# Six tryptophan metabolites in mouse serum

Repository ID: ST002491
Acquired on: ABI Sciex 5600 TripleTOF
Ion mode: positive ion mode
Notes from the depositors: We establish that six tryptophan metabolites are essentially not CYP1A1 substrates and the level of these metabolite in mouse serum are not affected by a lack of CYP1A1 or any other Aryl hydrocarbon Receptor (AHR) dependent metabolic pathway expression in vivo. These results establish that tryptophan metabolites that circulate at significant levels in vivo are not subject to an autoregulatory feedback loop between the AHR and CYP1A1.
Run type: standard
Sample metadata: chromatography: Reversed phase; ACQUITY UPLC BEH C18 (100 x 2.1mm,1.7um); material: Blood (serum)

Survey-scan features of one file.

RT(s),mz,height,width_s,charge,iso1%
240,111.967,8.5e1,40,-,-
240,90.507,7.2e1,36,-,-
240,225.913,6.4e1,26,-,-
240,90.946,6.3e1,17,-,-
245,69.044,3.5e1,12,-,-
247,370.124,2.0e2,10,-,-
247,126.965,2.0e2,50,-,-
247,541.397,1.6e2,17,-,-
247,209.080,7.7e1,14,-,-
247,84.994,5.6e1,29,-,-
247,169.084,4.0e1,14,-,-
250,357.188,2.3e2,64,-,-
250,445.279,2.1e2,26,-,-
250,120.967,1.8e2,14,-,-
250,129.053,1.7e2,10,-,-
250,158.154,1.2e2,24,-,-
250,171.099,1.1e2,10,-,-
250,414.269,1.0e2,21,-,-
250,294.861,8.9e1,14,-,-
250,135.926,5.8e1,17,-,-
250,237.864,5.7e1,26,-,-
252,401.214,3.9e2,12,-,-
252,409.280,3.4e2,26,-,-
252,358.200,2.5e2,12,-,-
252,275.164,2.4e2,14,-,-
252,279.093,2.2e2,40,-,-
252,295.853,1.9e2,26,-,-
252,313.142,1.8e2,24,-,-
252,151.074,1.1e2,17,-,-
252,267.902,1.1e2,17,-,-
252,258.139,1.1e2,33,-,-
252,141.070,9.4e1,50,-,-
252,53.938,9.0e1,24,-,-
252,241.071,8.8e1,64,-,-
254,157.083,5.9e2,12,-,-
254,293.856,1.3e2,26,-,-
254,289.199,6.6e1,19,-,-
257,149.076,5.6e2,12,-,-
257,183.099,2.2e2,12,-,-
257,329.155,1.1e2,31,-,-
257,284.835,8.9e1,14,-,-
257,269.098,8.5e1,36,-,-
257,223.062,8.1e1,10,-,-
257,233.077,7.2e1,21,-,-
257,141.934,6.2e1,21,-,-
257,70.013,5.6e1,38,-,-
257,177.947,4.3e1,19,-,-
259,194.074,5.2e2,10,-,-
259,417.247,3.2e2,29,-,-
259,209.077,1.1e2,38,-,-
259,338.220,8.0e1,40,-,-
259,226.952,7.5e1,45,-,-
259,191.106,4.8e1,29,-,-
259,437.274,4.6e1,14,-,-
261,181.084,3.5e2,10,-,-
261,392.287,3.0e2,12,-,-
261,337.223,2.1e2,38,-,-
261,429.246,2.1e2,14,-,-
261,87.924,1.6e2,12,-,-
261,223.988,1.5e2,26,-,-
261,125.966,1.3e2,14,-,-
261,821.376,1.2e2,19,-,-
261,279.180,1.2e2,48,-,-
261,213.072,1.2e2,17,-,-
261,287.146,1.0e2,69,-,-
261,200.097,9.7e1,33,-,-
261,101.964,8.5e1,24,-,-
261,277.094,8.3e1,14,-,-
261,299.110,7.5e1,14,-,-
261,448.297,6.6e1,17,-,-
264,468.319,3.2e2,21,-,-
264,489.303,2.5e2,19,-,-
264,316.182,2.5e2,10,-,-
264,392.814,2.3e2,12,-,-
264,182.986,2.0e2,12,-,-
264,239.087,1.9e2,17,-,-
264,445.245,1.8e2,29,-,-
264,98.984,1.7e2,17,-,-
264,253.180,1.6e2,14,-,-
264,83.940,1.5e2,12,-,-
264,80.049,1.4e2,21,-,-
264,187.924,1.2e2,71,-,-
264,257.100,1.2e2,26,-,-
264,116.972,1.0e2,7,-,-
264,454.303,1.0e2,21,-,-
264,160.966,9.9e1,21,-,-
264,473.270,9.1e1,36,-,-
264,125.095,7.0e1,24,-,-
266,126.968,1.3e2,14,-,-
266,415.234,1.2e2,21,-,-
266,314.906,7.8e1,17,-,-
266,144.983,5.8e1,19,-,-
266,134.081,4.3e1,24,-,-
269,114.090,5.0e2,17,-,-
269,140.962,8.0e1,31,-,-
269,153.052,7.6e1,17,-,-
269,286.133,6.4e1,12,-,-
269,186.926,5.2e1,19,-,-
271,185.115,4.7e2,12,-,-
271,302.164,8.3e1,14,-,-
271,193.924,8.0e1,36,-,-
271,295.846,6.5e1,31,-,-
271,135.945,6.0e1,29,-,-
273,279.090,1.4e2,24,-,-
273,414.269,1.3e2,14,-,-
273,288.921,1.0e2,33,-,-
273,374.220,9.6e1,33,-,-
273,352.242,9.3e1,38,-,-
273,151.112,8.9e1,14,-,-
273,214.113,8.6e1,86,-,-
273,183.927,8.5e1,12,-,-
273,199.929,7.3e1,14,-,-
273,183.099,6.7e1,10,-,-
273,183.964,4.8e1,21,-,-
276,271.113,3.2e2,26,-,-
276,358.200,2.1e2,10,-,-
276,163.077,1.8e2,45,-,-
276,191.937,1.5e2,14,-,-
276,269.100,1.2e2,69,-,-
276,189.925,1.2e2,29,-,-
276,235.167,1.1e2,36,-,-
276,296.857,8.6e1,21,-,-
276,225.107,8.4e1,29,-,-
276,533.327,8.4e1,33,-,-
276,120.969,8.2e1,19,-,-
276,237.147,7.7e1,19,-,-
276,123.080,4.2e1,31,-,-
278,225.110,1.1e2,36,-,-
278,294.862,1.0e2,76,-,-
278,547.348,7.1e1,36,-,-
278,209.116,4.8e1,17,-,-
280,517.297,1.1e2,40,-,-
280,210.933,9.0e1,24,-,-
280,138.975,6.4e1,26,-,-
280,363.076,5.4e1,40,-,-
280,244.124,4.5e1,14,-,-
285,319.137,2.3e2,19,-,-
285,272.155,1.7e2,12,-,-
285,207.062,1.6e2,19,-,-
285,371.206,1.5e2,38,-,-
285,476.293,1.2e2,19,-,-
285,158.154,1.1e2,10,-,-
285,108.961,9.7e1,140,-,-
285,361.235,7.2e1,29,-,-
285,403.229,6.9e1,24,-,-
285,563.374,6.3e1,17,-,-
285,278.075,6.0e1,24,-,-
288,185.079,3.3e2,43,-,-
288,426.308,2.1e2,12,-,-
288,410.279,2.1e2,12,-,-
288,195.120,2.1e2,17,-,-
288,259.115,1.6e2,12,-,-
288,75.044,1.4e2,19,-,-
288,153.127,1.3e2,24,-,-
288,486.824,1.1e2,14,-,-
288,116.976,9.2e1,14,-,-
288,139.112,8.7e1,50,-,-
288,132.965,7.8e1,24,-,-
288,54.496,6.7e1,36,-,-
288,67.522,6.6e1,74,-,-
288,121.970,6.2e1,36,-,-
290,519.141,9.0e1,43,-,-
292,130.158,4.3e2,10,-,-
292,258.139,6.2e1,36,-,-
295,205.086,6.1e1,43,-,-
295,169.085,5.2e1,10,-,-
297,313.141,1.9e2,45,-,-
297,149.023,1.6e2,21,-,-
297,355.111,1.3e2,33,-,-
297,230.890,7.7e1,38,-,-
297,181.926,6.2e1,17,-,-
297,140.960,4.7e1,17,-,-
297,161.969,3.9e1,21,-,-
299,373.219,8.6e2,10,-,-
299,525.359,4.0e2,12,-,-
299,459.252,3.2e2,10,-,-
299,583.402,3.0e2,17,-,-
299,393.297,3.0e2,14,-,-
299,61.007,2.9e2,100,-,-
299,357.188,2.5e2,26,-,-
299,820.868,2.0e2,14,-,-
299,244.948,1.7e2,17,-,-
299,195.100,1.7e2,24,-,-
299,307.084,1.6e2,14,-,-
299,82.013,1.6e2,10,-,-
299,372.102,1.6e2,31,-,-
299,371.317,1.4e2,21,-,-
299,193.928,1.4e2,21,-,-
299,341.094,1.4e2,33,-,-
299,304.893,1.3e2,31,-,-
299,241.069,1.3e2,14,-,-
299,229.103,1.1e2,19,-,-
299,229.068,1.1e2,24,-,-
299,161.012,9.5e1,26,-,-
299,150.128,9.1e1,26,-,-
299,265.861,8.1e1,14,-,-
299,247.892,7.8e1,19,-,-
299,351.104,7.0e1,14,-,-
299,73.532,6.4e1,86,-,-
299,167.069,4.8e1,14,-,-
302,153.090,1.2e2,24,-,-
302,155.104,7.4e1,12,-,-
304,249.184,1.1e2,76,-,-
304,289.200,8.3e1,21,-,-
304,109.944,8.2e1,71,-,-
304,121.966,5.6e1,26,-,-
307,151.073,5.5e1,38,-,-
307,234.098,5.5e1,17,-,-
309,289.126,2.0e2,31,-,-
309,368.268,1.9e2,12,-,-
309,275.886,1.5e2,21,-,-
309,155.070,1.3e2,29,-,-
309,151.035,1.2e2,33,-,-
309,257.099,1.2e2,86,-,-
309,432.262,1.0e2,10,-,-
309,390.253,1.0e2,19,-,-
309,344.180,9.2e1,33,-,-
309,191.938,7.9e1,21,-,-
309,219.898,7.6e1,50,-,-
309,569.389,7.3e1,45,-,-
309,249.109,7.2e1,17,-,-
309,167.105,6.9e1,24,-,-
309,134.080,6.6e1,38,-,-
309,90.946,4.7e1,19,-,-
309,95.953,3.7e1,17,-,-
311,115.074,3.7e2,10,-,-
311,128.970,2.2e2,12,-,-
311,374.226,2.0e2,10,-,-
311,373.099,1.7e2,14,-,-
311,111.009,1.5e2,10,-,-
311,495.313,1.3e2,7,-,-
311,541.394,1.2e2,43,-,-
311,338.225,1.2e2,17,-,-
311,483.353,1.1e2,71,-,-
311,231.159,9.7e1,14,-,-
311,141.000,9.1e1,21,-,-
311,137.057,8.9e1,10,-,-
311,301.076,8.8e1,55,-,-
311,487.288,8.4e1,19,-,-
311,167.071,7.4e1,29,-,-
311,184.922,6.9e1,33,-,-
311,324.236,6.9e1,12,-,-
311,158.003,6.4e1,10,-,-
311,241.253,5.9e1,24,-,-
311,95.085,5.0e1,21,-,-
314,55.008,2.9e2,76,-,-
314,215.090,2.6e2,12,-,-
314,275.162,1.1e2,31,-,-
314,279.181,8.5e1,59,-,-
314,221.153,7.6e1,33,-,-
314,352.237,6.3e1,36,-,-
316,229.106,8.5e1,26,-,-
318,299.112,1.0e2,57,-,-
318,296.863,7.6e1,31,-,-
321,135.946,1.0e2,17,-,-
321,140.963,9.5e1,17,-,-
321,178.123,8.1e1,40,-,-
321,297.132,6.9e1,29,-,-
321,191.106,6.8e1,36,-,-
321,153.127,4.2e1,14,-,-
323,371.205,3.3e2,10,-,-
323,225.914,2.9e2,10,-,-
323,256.080,2.9e2,12,-,-
323,241.886,2.9e2,12,-,-
323,99.979,2.8e2,12,-,-
323,61.039,2.8e2,86,-,-
323,329.156,2.6e2,24,-,-
323,396.267,2.4e2,21,-,-
323,223.988,2.3e2,10,-,-
323,387.198,2.2e2,10,-,-
323,171.099,2.0e2,21,-,-
323,209.936,1.7e2,14,-,-
323,127.074,1.4e2,21,-,-
323,138.974,1.4e2,74,-,-
323,111.968,1.4e2,17,-,-
323,484.352,1.4e2,36,-,-
323,117.958,1.3e2,14,-,-
323,174.954,1.3e2,17,-,-
323,262.858,1.1e2,14,-,-
323,200.098,9.5e1,38,-,-
323,563.375,8.7e1,45,-,-
323,91.054,6.1e1,31,-,-
326,126.964,2.2e2,50,-,-
328,362.242,3.2e2,7,1,33
330,358.196,9.6e1,43,-,-
330,445.121,7.3e1,31,-,-
330,247.893,6.5e1,24,-,-
333,393.210,7.2e2,12,-,-
333,409.277,2.1e2,12,1,30
333,161.095,1.6e2,12,-,-
333,241.068,1.1e2,19,-,-
333,327.142,1.1e2,21,-,-
333,445.279,1.0e2,31,-,-
333,517.300,1.0e2,52,-,-
333,115.939,8.0e1,26,-,-
333,135.926,6.0e1,24,-,-
333,155.106,4.7e1,19,-,-
335,215.125,9.0e2,48,1,13
335,279.177,2.4e2,17,-,-
335,172.977,2.1e2,14,-,-
335,415.230,1.8e2,24,-,-
335,157.965,1.6e2,12,-,-
335,288.920,1.5e2,17,-,-
335,193.084,1.4e2,12,-,-
335,109.101,1.3e2,12,-,-
335,169.084,1.3e2,12,-,-
335,294.198,1.1e2,24,-,-
335,151.111,1.1e2,21,-,-
335,177.090,6.8e1,24,-,-
335,234.947,4.7e1,19,-,-
337,419.315,5.6e1,33,-,-
337,373.101,4.5e1,19,-,-
340,160.964,7.7e1,29,-,-
340,249.109,6.6e1,24,-,-
340,473.271,6.4e1,33,-,-
340,355.111,4.8e1,14,-,-
340,123.043,4.7e1,24,-,-
342,235.096,6.1e1,36,-,-
342,157.047,5.7e1,31,-,-
345,273.094,2.8e2,7,-,-
345,267.121,1.0e2,62,-,-
345,141.070,9.5e1,45,-,-
345,139.987,8.6e1,31,-,-
345,414.271,7.4e1,48,-,-
345,294.864,7.2e1,19,-,-
345,184.924,7.0e1,10,-,-
345,337.134,6.9e1,17,-,-
345,69.044,5.4e1,71,-,-
347,489.305,4.2e2,10,-,-
347,395.265,2.7e2,14,-,-
347,475.286,2.5e2,14,-,-
347,191.068,1.8e2,12,-,-
347,314.168,1.6e2,21,-,-
347,385.219,1.5e2,24,-,-
347,228.090,1.3e2,10,-,-
347,62.024,1.3e2,59,-,-
347,392.817,1.2e2,10,-,-
347,141.002,1.2e2,19,-,-
347,368.273,9.6e1,10,-,-
347,360.209,9.5e1,69,-,-
347,78.998,9.5e1,21,-,-
347,221.116,9.3e1,38,-,-
347,179.106,8.4e1,14,-,-
347,239.238,7.8e1,59,-,-
347,245.079,5.9e1,19,-,-
347,54.497,5.7e1,24,-,-
349,153.054,2.5e2,17,-,-
349,329.160,1.2e2,24,-,-
349,426.306,8.5e1,38,-,-
349,153.091,4.9e1,14,-,-
352,437.236,8.7e2,7,-,-
352,134.080,6.3e1,17,-,-
352,286.135,5.4e1,24,-,-
354,229.052,3.4e2,7,-,-
354,155.003,3.1e2,10,-,-
354,369.194,2.0e2,31,-,-
354,281.138,7.8e1,19,-,-
354,52.006,5.9e1,24,-,-
356,302.166,1.6e2,24,-,-
356,429.247,1.6e2,21,-,-
356,251.126,1.2e2,17,-,-
356,451.215,1.1e2,17,-,-
356,369.198,9.9e1,24,-,-
356,373.182,7.0e1,12,-,-
359,279.097,3.8e2,19,-,-
359,511.344,2.3e2,12,-,-
359,316.181,2.1e2,14,-,-
359,223.095,1.9e2,12,-,-
359,171.062,1.7e2,12,-,-
359,230.891,1.7e2,19,-,-
359,205.084,1.4e2,14,-,-
359,355.072,1.4e2,24,-,-
359,181.085,1.2e2,19,-,-
359,135.947,1.1e2,21,-,-
359,183.101,1.1e2,48,-,-
359,261.133,7.0e1,21,-,-
361,327.181,1.0e2,24,-,-
361,445.243,6.3e1,29,-,-
364,437.277,6.0e1,14,-,-
366,247.892,7.8e1,29,-,-
368,261.131,1.4e2,140,-,-
368,454.306,1.4e2,21,-,-
368,484.351,1.4e2,59,-,-
368,139.963,1.2e2,57,-,-
368,227.127,1.0e2,14,-,-
368,349.181,1.0e2,36,-,-
368,237.111,7.0e1,26,-,-
368,153.128,6.8e1,19,-,-
368,119.086,6.7e1,12,-,-
368,283.118,5.8e1,45,-,-
368,111.081,5.0e1,40,-,-
368,243.082,4.8e1,19,-,-
371,481.260,6.2e2,7,-,-
371,185.115,4.3e2,12,-,-
371,275.161,3.0e2,12,-,-
371,184.986,2.9e2,10,-,-
371,445.276,2.5e2,10,-,-
371,161.012,2.0e2,14,-,-
371,547.346,2.0e2,43,-,-
371,163.076,1.9e2,31,-,-
